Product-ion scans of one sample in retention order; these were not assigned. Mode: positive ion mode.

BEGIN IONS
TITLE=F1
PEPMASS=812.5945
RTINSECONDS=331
754.5425 100
812.5920 36
184.0727 12
END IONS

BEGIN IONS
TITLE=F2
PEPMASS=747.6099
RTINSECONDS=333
747.6043 100
689.5581 35
184.0725 31
729.5873 2
741.5469 1
469.3340 1
END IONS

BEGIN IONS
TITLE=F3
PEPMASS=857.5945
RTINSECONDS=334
857.6037 100
799.5641 11
184.0715 4
74.0973 3
730.5487 3
839.6281 3
799.6074 3
756.5302 2
756.5527 2
755.5425 1
798.4835 1
71.0658 1
674.5090 1
797.4230 1
770.5273 1
761.4141 1
741.5388 1
701.4587 1
219.1833 1
839.6843 1
798.5493 1
752.5428 1
730.5091 1
714.5070 1
695.4327 1
674.5218 1
END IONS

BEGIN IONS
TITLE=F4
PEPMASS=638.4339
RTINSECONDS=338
621.3123 100
638.4375 55
509.1868 19
565.2524 14
88.1123 8
453.1186 5
335.1750 4
271.2080 3
223.0539 3
END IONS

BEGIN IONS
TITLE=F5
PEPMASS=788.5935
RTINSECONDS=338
730.5425 100
788.6017 36
184.0727 12
END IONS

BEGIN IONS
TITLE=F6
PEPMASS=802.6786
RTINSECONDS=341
219.1744 100
220.1779 59
785.5346 35
743.4658 16
619.4729 15
729.4708 5
203.1432 3
END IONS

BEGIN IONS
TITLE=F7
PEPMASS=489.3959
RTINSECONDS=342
489.3998 100
429.3752 58
177.0910 11
373.3105 7
303.2336 5
165.0906 5
131.0839 4
137.0964 3
233.1517 3
149.0932 2
289.2222 2
401.3411 2
383.3755 2
191.1455 2
189.1628 2
END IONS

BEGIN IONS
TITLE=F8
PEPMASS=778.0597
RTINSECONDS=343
719.4627 100
595.4714 84
573.4908 16
146.9821 8
184.0731 6
756.5667 6
703.5754 4
757.5515 4
END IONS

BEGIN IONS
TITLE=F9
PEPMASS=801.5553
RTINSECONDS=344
801.5615 100
219.1742 58
784.5283 13
184.0734 3
END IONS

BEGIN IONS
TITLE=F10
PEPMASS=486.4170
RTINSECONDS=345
486.4197 100
469.3942 95
353.3099 38
253.2894 34
199.0984 13
85.1031 7
71.0873 6
57.0719 6
101.0232 6
155.1803 5
169.1940 4
197.2250 4
99.1191 3
183.2088 3
127.1504 3
141.1620 3
END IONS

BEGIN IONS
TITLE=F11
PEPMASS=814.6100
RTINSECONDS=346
756.5585 100
814.6086 26
184.0730 11
END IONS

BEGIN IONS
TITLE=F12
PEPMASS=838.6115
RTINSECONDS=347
780.5585 100
838.6131 22
184.0733 10
END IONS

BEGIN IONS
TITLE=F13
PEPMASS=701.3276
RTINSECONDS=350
184.0736 100
414.3295 3
END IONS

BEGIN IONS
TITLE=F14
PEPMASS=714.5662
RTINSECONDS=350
703.5787 100
573.4901 57
666.4850 35
184.0729 31
542.4916 17
END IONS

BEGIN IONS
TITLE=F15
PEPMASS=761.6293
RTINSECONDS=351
703.5792 100
184.0731 20
761.6259 20
END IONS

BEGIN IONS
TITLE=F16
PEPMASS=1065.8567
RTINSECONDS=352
703.5798 100
725.5658 69
1065.8513 47
184.0726 17
704.5900 9
666.4922 9
726.5702 6
542.4897 6
703.5298 3
END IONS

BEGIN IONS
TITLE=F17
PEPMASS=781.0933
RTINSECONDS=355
184.0730 100
185.0766 7
124.9996 3
757.5632 3
END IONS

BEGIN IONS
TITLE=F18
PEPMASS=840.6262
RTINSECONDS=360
782.5722 100
840.6240 24
184.0721 10
END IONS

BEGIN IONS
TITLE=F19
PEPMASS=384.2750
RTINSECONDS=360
384.2718 100
162.9471 19
375.2718 17
262.2556 13
302.1410 6
369.2663 5
118.9190 4
86.0985 4
222.0185 3
253.1591 3
184.0764 2
375.2529 2
184.0692 2
222.0313 2
81.0727 1
161.1376 1
367.2850 1
57.0698 1
END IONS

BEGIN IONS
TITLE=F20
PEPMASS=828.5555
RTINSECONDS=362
828.5587 100
769.4858 15
645.4900 13
770.5751 6
623.5041 1
184.0732 1
825.9189 1
END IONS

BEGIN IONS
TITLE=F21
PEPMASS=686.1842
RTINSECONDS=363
686.1822 100
355.0713 63
371.1016 45
281.0529 20
297.0865 10
429.0939 10
223.0635 9
391.2857 7
669.1641 5
373.0819 5
266.9983 5
341.0150 5
207.0333 4
279.1599 2
447.1066 2
END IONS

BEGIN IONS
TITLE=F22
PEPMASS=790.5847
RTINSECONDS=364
732.5584 100
184.0735 14
649.5264 5
369.3530 3
END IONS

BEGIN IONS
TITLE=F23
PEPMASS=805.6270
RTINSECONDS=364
805.6221 100
184.0735 26
746.4833 6
622.4921 4
782.5732 4
804.0003 1
787.6198 1
END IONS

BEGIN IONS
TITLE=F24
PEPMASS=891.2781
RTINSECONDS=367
891.2818 100
806.5754 21
833.5939 11
59.0627 5
808.5911 4
631.5580 4
820.5797 3
184.0715 3
807.5723 3
820.6116 2
630.5309 2
198.0905 2
86.0973 1
629.5452 1
832.5920 1
630.5646 1
831.5435 1
808.5335 1
833.6476 1
831.5102 1
END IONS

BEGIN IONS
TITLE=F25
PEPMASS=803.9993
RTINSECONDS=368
184.0732 100
783.5798 80
782.5777 63
784.5858 21
745.4836 19
621.4896 11
185.0760 10
603.5312 4
786.5875 4
786.5532 3
604.5425 3
END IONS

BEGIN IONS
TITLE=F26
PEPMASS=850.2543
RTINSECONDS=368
850.2578 100
355.0717 36
371.1025 28
445.1205 21
815.2171 17
429.0884 17
341.0197 10
281.0514 9
503.1096 5
266.9998 4
223.0642 3
519.1451 3
297.0848 3
577.1307 3
415.0356 2
221.0835 1
463.1317 1
END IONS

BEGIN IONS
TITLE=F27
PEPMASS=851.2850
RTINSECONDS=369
355.0712 100
371.1011 87
356.0699 86
816.2205 80
372.1016 65
446.1222 48
445.1214 43
430.0916 37
429.0897 34
341.0188 28
281.0518 27
342.0177 17
282.0511 16
504.1076 16
266.9997 13
520.1441 12
223.0641 11
578.1293 11
297.0834 11
519.1414 8
503.1075 8
298.0818 5
267.9976 5
221.0845 5
415.0393 4
416.0380 4
224.0648 4
800.1937 4
207.0321 4
END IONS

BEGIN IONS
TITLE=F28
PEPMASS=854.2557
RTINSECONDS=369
854.2544 100
819.2123 18
357.0665 11
373.1007 10
671.5034 8
795.4950 7
356.0701 6
355.0734 6
447.1202 6
371.1027 5
431.0854 5
375.1012 4
374.1019 4
358.0685 4
448.1234 4
372.1046 4
343.0175 3
445.1202 3
430.0900 3
449.1168 3
281.0512 3
432.0841 3
341.0216 2
795.5259 2
283.0467 2
446.1228 2
359.0618 2
507.1053 2
342.0206 2
359.0835 2
505.1114 2
299.0830 1
267.0008 1
417.0416 1
433.0813 1
223.0616 1
END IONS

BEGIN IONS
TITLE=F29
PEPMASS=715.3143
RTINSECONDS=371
184.0756 100
574.5090 82
574.4838 61
573.5046 20
600.5162 14
185.0821 13
END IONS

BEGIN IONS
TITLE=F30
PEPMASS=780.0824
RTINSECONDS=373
759.5762 100
758.5730 68
184.0729 47
760.5791 43
721.4858 21
597.4865 19
185.0764 6
575.5165 3
END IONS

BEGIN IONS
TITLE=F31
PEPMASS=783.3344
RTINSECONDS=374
184.0729 100
185.0759 34
781.0757 10
124.9998 6
END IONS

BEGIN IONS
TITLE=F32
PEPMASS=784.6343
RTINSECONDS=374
184.0726 100
185.0757 43
186.0772 19
782.0771 8
124.9991 4
END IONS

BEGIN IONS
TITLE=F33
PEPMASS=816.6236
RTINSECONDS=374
758.5750 100
816.6239 24
184.0732 12
END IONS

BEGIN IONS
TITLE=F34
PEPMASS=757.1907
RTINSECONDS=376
184.0739 100
185.0772 13
END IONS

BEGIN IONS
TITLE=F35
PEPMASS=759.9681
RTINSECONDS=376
184.0724 100
185.0750 36
757.1539 12
124.9997 10
184.9617 4
86.0973 4
497.3431 4
END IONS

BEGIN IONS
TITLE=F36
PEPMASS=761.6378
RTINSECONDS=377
184.0735 100
185.0765 51
186.0779 39
759.1450 8
187.0805 6
125.0004 3
END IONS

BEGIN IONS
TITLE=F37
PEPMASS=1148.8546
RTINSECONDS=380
758.5729 100
780.5543 99
1148.8475 83
781.5578 54
759.5774 37
721.4809 10
184.0705 8
782.5618 4
1145.1724 4
760.5873 3
END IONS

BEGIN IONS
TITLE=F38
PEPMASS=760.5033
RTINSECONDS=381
184.0731 100
185.0763 43
186.0777 18
758.1525 7
124.9995 3
END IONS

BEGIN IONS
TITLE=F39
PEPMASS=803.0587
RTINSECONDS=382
803.0547 100
184.0738 11
502.3175 7
579.5460 7
478.3421 6
503.3380 6
785.5800 5
742.5955 5
601.5468 4
579.5233 4
784.5824 4
502.3475 3
504.3438 3
504.3593 3
219.1767 2
527.3346 2
782.5958 2
772.5037 2
674.9310 2
796.4893 2
526.3190 2
438.3199 2
763.4703 2
742.5562 2
662.4252 1
661.4121 1
220.1745 1
576.4977 1
575.5086 1
785.6281 1
743.4950 1
185.0706 1
END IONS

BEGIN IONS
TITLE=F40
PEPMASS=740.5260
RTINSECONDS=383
599.5066 100
740.5280 71
313.2747 11
END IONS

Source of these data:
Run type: pooled QC
Method: reversed-phase LC-MS positive mode QTOF
Project: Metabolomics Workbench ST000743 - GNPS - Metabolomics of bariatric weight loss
